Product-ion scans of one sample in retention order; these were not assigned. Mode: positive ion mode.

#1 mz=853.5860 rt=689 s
Very strong [above 70% of base peak]: m/z 853.589
Weak [below 10%]: m/z 294.178, 384.895, 424.995, 448.906, 450.140, 564.731, 565.478, 580.318, 601.634, 621.390, 683.054, 744.785, 771.940, 772.986, 793.540, 803.458

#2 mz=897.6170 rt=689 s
Very strong [above 70% of base peak]: m/z 897.619
Medium [10-30%]: m/z 328.188
Weak [below 10%]: m/z 498.175, 509.234, 640.447, 652.030, 721.488, 725.767, 736.688, 741.745, 813.385, 815.900, 815.928, 839.434, 862.508

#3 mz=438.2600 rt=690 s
Very strong [above 70% of base peak]: m/z 239.151, 324.131
Strong [30-70%]: m/z 80.948, 96.919, 132.985, 134.107, 140.904, 156.079, 184.886, 192.138, 200.863, 265.148, 327.143, 347.242, 349.270, 350.209, 355.179, 376.321, 383.198, 397.182, 397.281, 438.258

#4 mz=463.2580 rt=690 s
Very strong [above 70% of base peak]: m/z 355.226
Medium [10-30%]: m/z 153.006, 170.102, 177.043, 213.133, 220.093, 243.138, 356.229, 419.145
Weak [below 10%]: m/z 98.923, 265.187, 293.031, 303.258, 318.944, 354.214, 382.399, 398.807, 403.320, 421.243, 423.171, 423.277, 453.325

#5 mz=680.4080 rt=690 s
Very strong [above 70% of base peak]: m/z 680.416
Medium [10-30%]: m/z 145.126, 413.310, 510.718, 570.406, 612.147, 651.949
Weak [below 10%]: m/z 141.912, 311.253, 393.269, 409.126, 432.097, 466.983, 505.399, 525.876, 576.061, 592.544, 594.270, 602.594, 639.399, 640.159, 677.006

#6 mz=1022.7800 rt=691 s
Very strong [above 70% of base peak]: m/z 232.160, 1005.747
Strong [30-70%]: m/z 175.138, 231.143, 233.169, 233.182, 279.762, 291.212, 347.181, 349.254, 398.945, 402.379, 496.377, 526.351, 582.210, 658.491, 724.930, 742.398, 877.998, 897.896, 959.746, 971.907

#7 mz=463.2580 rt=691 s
Very strong [above 70% of base peak]: m/z 355.223
Strong [30-70%]: m/z 355.236
Medium [10-30%]: m/z 303.104, 323.829, 356.228
Weak [below 10%]: m/z 113.127, 238.062, 238.856, 250.122, 382.413, 391.273, 423.202, 423.240, 445.366, 447.822, 450.430, 455.552

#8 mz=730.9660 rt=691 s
Very strong [above 70% of base peak]: m/z 556.262, 588.316, 654.403
Strong [30-70%]: m/z 103.072, 133.089, 175.138, 176.129, 261.065, 273.027, 326.743, 327.238, 460.752, 471.366, 498.119, 531.624, 532.361, 546.064, 611.398, 615.431, 628.776, 685.085, 696.454

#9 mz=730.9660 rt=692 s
Very strong [above 70% of base peak]: m/z 730.960
Medium [10-30%]: m/z 288.085, 376.322, 570.258, 605.947, 659.395, 701.361
Weak [below 10%]: m/z 87.045, 144.147, 220.189, 245.222, 256.823, 299.817, 301.066, 301.268, 415.252, 485.017, 507.073, 547.322, 567.894, 591.499, 685.420

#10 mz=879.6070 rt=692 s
Very strong [above 70% of base peak]: m/z 879.594
Weak [below 10%]: m/z 438.876, 490.032, 502.387, 542.107, 594.627, 603.029, 750.097, 751.805, 795.409, 862.529

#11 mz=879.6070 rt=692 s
Very strong [above 70% of base peak]: m/z 879.605
Medium [10-30%]: m/z 308.158
Weak [below 10%]: m/z 260.159, 403.323, 464.903, 556.212, 584.778, 677.234, 726.171, 767.866, 835.190, 838.256

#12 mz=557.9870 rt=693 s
Very strong [above 70% of base peak]: m/z 131.077, 310.993, 387.126
Strong [30-70%]: m/z 124.123, 133.088, 193.080, 224.136, 262.068, 273.074, 342.910, 363.071, 375.220, 445.123, 495.329, 540.323
Medium [10-30%]: m/z 234.163, 263.158, 281.839, 495.027, 497.388, 541.440

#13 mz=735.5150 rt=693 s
Very strong [above 70% of base peak]: m/z 156.108, 174.947, 381.806, 387.176, 518.618, 541.779, 604.457, 659.411

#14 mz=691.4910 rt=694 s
Very strong [above 70% of base peak]: m/z 691.500
Weak [below 10%]: m/z 100.067, 161.109, 171.001, 216.163, 218.004, 223.072, 235.132, 296.133, 395.712, 416.202, 467.355, 470.368, 495.265, 504.725, 549.901, 551.495, 562.666, 565.226, 651.260, 670.368

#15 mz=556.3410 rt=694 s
Very strong [above 70% of base peak]: m/z 556.333
Medium [10-30%]: m/z 86.101, 118.094, 133.092, 156.141, 173.015, 177.117, 189.120, 395.828, 413.223, 428.234, 442.992, 477.279, 478.335, 495.498, 514.428

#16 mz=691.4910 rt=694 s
Very strong [above 70% of base peak]: m/z 59.061, 383.183, 441.004, 503.393
Strong [30-70%]: m/z 151.068, 175.007, 206.141, 289.052, 369.896, 420.042, 442.207, 566.651, 591.182, 643.414, 651.120, 652.309

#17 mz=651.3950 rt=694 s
Very strong [above 70% of base peak]: m/z 651.389
Strong [30-70%]: m/z 141.972, 168.073, 170.974, 281.851, 332.220, 336.087, 442.047, 551.504, 611.277
Medium [10-30%]: m/z 307.155, 380.777, 413.187, 443.346, 510.299, 602.917

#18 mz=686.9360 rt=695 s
Very strong [above 70% of base peak]: m/z 166.088, 235.153, 303.289, 431.259, 488.349, 497.934, 562.702, 655.336, 683.386
Strong [30-70%]: m/z 148.967, 173.098, 221.172, 251.130, 331.907, 362.820, 373.900, 386.701, 413.301, 426.801, 501.307, 549.403, 624.286

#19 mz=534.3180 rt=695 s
Very strong [above 70% of base peak]: m/z 302.010
Strong [30-70%]: m/z 173.119, 350.068, 467.098, 481.323, 487.463, 493.311, 516.457
Medium [10-30%]: m/z 117.089, 162.139, 170.966, 227.192, 231.100, 285.141, 329.148, 389.222, 390.972, 429.276, 453.182, 458.336, 476.198, 498.235

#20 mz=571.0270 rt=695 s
Very strong [above 70% of base peak]: m/z 346.215, 512.170, 513.303
Strong [30-70%]: m/z 99.080, 117.092, 150.075, 179.127, 183.081, 207.145, 222.928, 233.918, 325.205, 372.230, 373.897, 386.246, 388.242, 474.266, 490.962, 515.036, 529.454, 531.339, 533.382

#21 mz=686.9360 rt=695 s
Very strong [above 70% of base peak]: m/z 133.093, 257.241, 271.274, 316.794, 422.899, 545.283, 597.437, 647.350
Strong [30-70%]: m/z 171.112, 285.845, 301.076, 367.155, 376.953, 424.935, 439.078, 521.317, 537.891, 627.448, 630.382, 646.197, 646.319, 652.008

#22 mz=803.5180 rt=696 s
Very strong [above 70% of base peak]: m/z 803.524
Medium [10-30%]: m/z 761.449, 762.917
Weak [below 10%]: m/z 168.107, 175.139, 239.862, 251.168, 371.284, 385.215, 422.379, 457.292, 475.792, 490.921, 543.561, 584.214, 585.438, 696.332, 719.341, 726.547, 736.469, 736.538, 786.503

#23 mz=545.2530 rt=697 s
Very strong [above 70% of base peak]: m/z 425.331
Strong [30-70%]: m/z 80.949, 81.030, 112.898, 237.180, 283.270, 334.147, 342.899, 345.226, 351.234, 352.361, 363.259, 385.166, 411.030, 417.285, 426.292, 433.162, 463.138, 464.209, 505.295
Medium [10-30%]: m/z 240.163, 304.220

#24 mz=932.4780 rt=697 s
Very strong [above 70% of base peak]: m/z 932.468
Medium [10-30%]: m/z 593.920
Weak [below 10%]: m/z 218.153, 273.006, 285.218, 402.111, 449.355, 551.760, 637.493, 646.427, 655.408, 660.384, 668.267, 681.719, 743.412, 787.502, 852.551, 870.258, 903.269, 915.660

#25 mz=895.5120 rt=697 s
Very strong [above 70% of base peak]: m/z 895.513
Medium [10-30%]: m/z 814.186
Weak [below 10%]: m/z 140.075, 235.113, 347.089, 513.189, 580.437, 590.995, 597.855, 634.353, 650.727, 652.616, 811.520, 813.685, 814.680, 814.974, 850.117, 851.266, 854.975, 880.804, 886.541

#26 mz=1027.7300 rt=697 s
Very strong [above 70% of base peak]: m/z 458.227, 828.379, 897.497, 910.059, 910.840, 983.153, 1020.143
Strong [30-70%]: m/z 173.081, 402.007, 568.937, 713.236, 861.352, 902.955, 949.282, 987.907

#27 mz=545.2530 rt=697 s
Very strong [above 70% of base peak]: m/z 85.067, 223.149, 374.156, 488.386, 500.304, 509.290, 509.313
Strong [30-70%]: m/z 165.086, 189.052, 244.071, 275.159, 291.156, 309.191, 401.222, 443.338, 464.956, 468.317, 501.336, 504.297, 504.975, 517.303, 527.426

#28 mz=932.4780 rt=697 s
Very strong [above 70% of base peak]: m/z 932.469
Weak [below 10%]: m/z 101.061, 133.081, 333.912, 348.153, 425.825, 506.846, 706.940, 740.417, 768.275, 790.239, 807.173, 814.390, 839.079, 850.968, 854.639, 886.901, 893.380

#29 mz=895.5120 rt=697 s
Very strong [above 70% of base peak]: m/z 895.510
Weak [below 10%]: m/z 80.951, 150.127, 173.120, 300.074, 309.152, 417.345, 470.168, 579.302, 582.955, 595.393, 628.552, 645.520, 647.971, 665.742, 705.401, 744.465, 776.358, 786.243, 850.791, 851.393, 855.269

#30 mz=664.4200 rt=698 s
Very strong [above 70% of base peak]: m/z 121.106, 167.095, 240.111, 303.145, 304.149, 523.466
Strong [30-70%]: m/z 100.115, 185.079, 235.180, 279.098, 352.915, 355.111, 360.101, 406.294, 426.673, 440.345, 464.431, 580.450, 601.453, 624.377, 624.615, 624.939

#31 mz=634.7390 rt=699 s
Very strong [above 70% of base peak]: m/z 394.181, 452.303
Strong [30-70%]: m/z 171.124, 321.211, 345.095, 356.191, 407.202, 557.252, 617.353
Medium [10-30%]: m/z 137.112, 192.105, 283.261, 354.866, 359.928, 370.230, 400.315, 434.230, 484.117, 553.229, 573.312, 574.422, 611.391

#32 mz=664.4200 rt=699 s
Very strong [above 70% of base peak]: m/z 523.462, 598.393
Strong [30-70%]: m/z 247.211, 272.951, 303.140, 622.440, 642.371, 659.722
Medium [10-30%]: m/z 112.891, 142.158, 307.223, 317.834, 340.851, 341.192, 351.876, 377.109, 433.337, 458.152, 504.146, 555.073, 605.475, 623.881

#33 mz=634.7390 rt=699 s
Very strong [above 70% of base peak]: m/z 503.408, 536.088
Strong [30-70%]: m/z 116.081, 118.092, 165.094, 177.124, 275.078, 341.226, 342.714, 351.216, 364.129, 409.228, 427.152, 464.970, 472.884, 511.836, 551.255, 573.234, 581.492, 595.340, 600.409, 616.441

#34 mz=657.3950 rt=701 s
Very strong [above 70% of base peak]: m/z 133.084, 158.106, 639.070
Strong [30-70%]: m/z 196.136, 343.237, 507.422, 537.503, 593.008, 596.811, 616.978, 639.430
Medium [10-30%]: m/z 123.113, 143.090, 200.142, 283.259, 331.126, 404.357, 419.070, 427.311, 476.696, 512.364, 607.050

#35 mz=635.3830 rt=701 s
Very strong [above 70% of base peak]: m/z 475.297, 552.335
Strong [30-70%]: m/z 81.071, 157.119, 203.061, 294.174, 362.874, 363.185, 370.162, 374.127, 378.054, 414.265, 436.272, 437.145, 446.273, 489.886, 504.928, 555.114, 559.417, 577.153, 581.267, 614.409

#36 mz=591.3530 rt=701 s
Very strong [above 70% of base peak]: m/z 591.349
Strong [30-70%]: m/z 119.093, 171.118, 174.053, 325.274, 438.130
Medium [10-30%]: m/z 80.952, 118.072, 331.834, 336.885, 351.153, 435.319, 533.389, 547.325

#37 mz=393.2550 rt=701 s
Very strong [above 70% of base peak]: m/z 249.168
Medium [10-30%]: m/z 105.072, 107.967, 125.101, 155.083, 193.099, 195.134, 223.153, 250.164, 250.181, 266.930, 353.179, 377.152
Weak [below 10%]: m/z 141.073, 168.096, 168.982, 181.103, 192.097, 234.144, 265.162, 302.245, 375.237

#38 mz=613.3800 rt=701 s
Very strong [above 70% of base peak]: m/z 193.133, 592.716
Strong [30-70%]: m/z 133.090, 177.116, 265.163, 569.414
Medium [10-30%]: m/z 176.043, 183.178, 199.103, 221.139, 278.202, 325.894, 345.187, 365.219, 385.258, 442.897, 484.271, 487.313, 497.240, 586.320, 590.407, 591.379

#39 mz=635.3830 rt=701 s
Very strong [above 70% of base peak]: m/z 608.370
Strong [30-70%]: m/z 238.168, 401.265, 460.110, 540.358
Medium [10-30%]: m/z 133.086, 161.113, 173.123, 175.143, 212.146, 216.186, 251.026, 303.195, 303.222, 323.839, 440.308, 527.186, 560.369, 563.387, 577.058, 607.303, 617.500

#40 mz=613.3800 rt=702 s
Very strong [above 70% of base peak]: m/z 133.091, 592.044
Strong [30-70%]: m/z 89.060, 90.060, 131.087, 166.085, 248.071, 288.153, 292.200, 295.176, 297.076, 316.965, 349.269, 364.093, 368.156, 379.954, 408.826, 415.264, 427.370, 445.285, 576.339, 600.026

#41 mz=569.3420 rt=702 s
Very strong [above 70% of base peak]: m/z 89.066, 359.019
Strong [30-70%]: m/z 135.094, 170.156, 175.042, 187.150, 222.150, 296.229, 299.057, 355.245, 367.276, 377.043, 390.042, 429.280, 446.335, 469.760, 483.351, 519.343, 529.282, 529.336
Medium [10-30%]: m/z 143.107, 205.103

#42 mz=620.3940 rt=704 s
Very strong [above 70% of base peak]: m/z 251.170, 620.387
Strong [30-70%]: m/z 207.094, 254.146, 295.158, 295.212, 411.290, 524.393, 561.373, 579.358, 583.388, 602.041
Medium [10-30%]: m/z 139.116, 191.126, 243.121, 259.084, 361.152, 393.781, 401.058, 452.163, 609.964

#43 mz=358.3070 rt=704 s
Very strong [above 70% of base peak]: m/z 79.057, 184.995, 324.994, 342.025
Strong [30-70%]: m/z 94.063, 105.066, 111.043, 144.987, 159.118, 160.116, 175.071, 176.064, 219.065, 233.125, 243.161, 270.187, 271.152, 277.224, 282.278, 301.134, 301.149, 341.208

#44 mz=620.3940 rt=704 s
Very strong [above 70% of base peak]: m/z 620.403
Medium [10-30%]: m/z 135.120, 277.028, 308.130, 343.302, 461.038, 539.166, 546.374, 609.491
Weak [below 10%]: m/z 184.886, 277.214, 300.152, 301.168, 302.200, 359.211, 366.997, 428.050, 481.116, 550.371, 563.408, 602.525, 603.480

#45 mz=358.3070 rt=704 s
Very strong [above 70% of base peak]: m/z 134.098
Strong [30-70%]: m/z 144.910, 159.039, 195.086, 211.962, 213.084, 218.864, 219.098, 270.185, 281.226, 317.204, 321.169, 340.300, 358.310
Medium [10-30%]: m/z 121.096, 165.036, 297.218, 340.078, 349.671

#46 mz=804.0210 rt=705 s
Very strong [above 70% of base peak]: m/z 804.020
Weak [below 10%]: m/z 131.068, 134.067, 311.176, 314.280, 318.978, 408.994, 612.663, 622.978, 664.479, 688.298, 737.538, 743.334, 764.486

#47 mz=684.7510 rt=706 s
Very strong [above 70% of base peak]: m/z 407.336, 623.815, 649.395
Strong [30-70%]: m/z 205.154, 209.113, 233.049, 345.196, 346.313, 406.329, 407.803, 417.163, 437.898, 470.468, 506.980, 541.236, 567.399, 577.820, 629.396, 637.730, 639.242, 658.053, 661.855

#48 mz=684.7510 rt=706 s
Very strong [above 70% of base peak]: m/z 407.233
Strong [30-70%]: m/z 59.051, 176.118, 283.830, 301.212, 316.135, 325.069, 346.792, 354.765, 422.223, 486.904, 494.808, 515.876, 518.095, 557.373, 578.228, 600.805, 649.599, 650.927, 651.334, 666.420, 667.411

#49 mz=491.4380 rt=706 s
Very strong [above 70% of base peak]: m/z 210.191
Medium [10-30%]: m/z 210.175, 211.193, 227.208, 262.840, 406.336
Weak [below 10%]: m/z 111.115, 123.941, 147.125, 160.042, 220.109, 221.129, 227.232, 242.158, 250.899, 379.160, 428.378, 434.369, 446.287, 447.105, 451.218, 474.423

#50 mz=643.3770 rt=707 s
Very strong [above 70% of base peak]: m/z 573.044
Strong [30-70%]: m/z 131.073, 133.076, 173.115, 459.457, 483.311, 490.208, 522.308, 558.359, 565.270, 586.420
Medium [10-30%]: m/z 133.085, 197.101, 225.110, 308.184, 362.188, 385.241, 393.179, 551.324, 585.237, 604.341

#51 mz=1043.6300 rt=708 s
Very strong [above 70% of base peak]: m/z 1043.621
Weak [below 10%]: m/z 140.073, 519.497, 638.773, 660.314, 730.975, 757.886, 758.524, 841.000, 866.006, 884.003, 928.536, 965.642, 970.039, 993.635, 1002.935, 1005.417, 1039.406, 1041.497

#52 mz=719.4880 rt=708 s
Very strong [above 70% of base peak]: m/z 719.491
Medium [10-30%]: m/z 502.870, 572.609
Weak [below 10%]: m/z 137.133, 232.134, 256.821, 302.075, 317.046, 347.993, 435.806, 520.067, 528.547, 542.295, 579.537, 639.711, 673.299, 675.276, 679.472, 686.160

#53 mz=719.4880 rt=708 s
Very strong [above 70% of base peak]: m/z 719.497
Medium [10-30%]: m/z 645.135, 690.349
Weak [below 10%]: m/z 325.157, 331.148, 353.103, 370.202, 403.304, 434.942, 462.422, 481.703, 538.737, 607.371, 616.826, 617.299, 629.725, 645.437, 678.442

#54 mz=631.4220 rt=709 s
Very strong [above 70% of base peak]: m/z 133.076, 389.364, 391.299, 532.416, 590.332, 590.927
Strong [30-70%]: m/z 91.061, 230.112, 292.952, 322.283, 389.255, 416.315, 472.343, 478.332, 487.439, 500.254, 505.330, 529.478, 533.324, 550.612, 570.504, 595.495

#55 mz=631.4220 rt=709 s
Very strong [above 70% of base peak]: m/z 631.422
Medium [10-30%]: m/z 209.141, 431.145, 512.727, 540.315, 553.470, 565.861, 588.287
Weak [below 10%]: m/z 251.181, 259.818, 267.178, 331.183, 358.181, 388.116, 465.921, 480.772, 499.928, 513.680, 528.437, 547.344, 590.930, 613.381

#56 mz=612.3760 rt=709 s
Very strong [above 70% of base peak]: m/z 612.385
Strong [30-70%]: m/z 523.475, 524.482
Medium [10-30%]: m/z 191.972, 275.802, 299.272, 487.134, 549.224, 594.299
Weak [below 10%]: m/z 240.026, 243.233, 247.134, 295.189, 309.305, 327.262, 343.792, 370.288, 484.791, 499.357, 511.800, 545.276, 572.322

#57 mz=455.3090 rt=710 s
Very strong [above 70% of base peak]: m/z 171.019
Strong [30-70%]: m/z 104.999, 107.967, 300.131
Medium [10-30%]: m/z 131.041, 142.931, 150.064, 160.076, 165.132, 227.090, 256.104, 269.863, 283.265, 317.273, 326.971, 331.192, 349.286, 357.066, 367.149, 381.311, 414.305, 415.277

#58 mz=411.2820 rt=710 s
Very strong [above 70% of base peak]: m/z 187.069, 362.276
Strong [30-70%]: m/z 86.059, 98.988, 121.100, 123.087, 123.940, 155.144, 259.222, 289.117, 305.180, 355.187, 366.288, 367.318, 370.181, 408.295
Medium [10-30%]: m/z 179.106, 194.930, 370.161

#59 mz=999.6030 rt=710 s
Very strong [above 70% of base peak]: m/z 999.618
Weak [below 10%]: m/z 92.041, 96.967, 365.747, 403.228, 643.144, 854.538, 874.421, 886.843, 901.955, 908.223, 908.937, 917.934, 931.694, 939.673, 949.675, 958.919, 963.689, 976.980, 987.662

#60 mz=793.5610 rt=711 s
Very strong [above 70% of base peak]: m/z 578.410, 665.841
Strong [30-70%]: m/z 414.222, 464.859, 527.244, 551.507, 552.515, 555.817, 605.338, 624.235, 631.958, 688.828, 712.291, 748.260

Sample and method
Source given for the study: cover crops
Study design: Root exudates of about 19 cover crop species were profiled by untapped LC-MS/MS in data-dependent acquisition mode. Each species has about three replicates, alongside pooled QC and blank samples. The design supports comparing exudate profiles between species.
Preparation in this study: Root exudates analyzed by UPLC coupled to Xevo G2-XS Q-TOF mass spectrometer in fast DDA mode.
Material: root exudate
Project: CoverCrop RootExudates LCMS/MS DDA
Tags: cover crops
Repository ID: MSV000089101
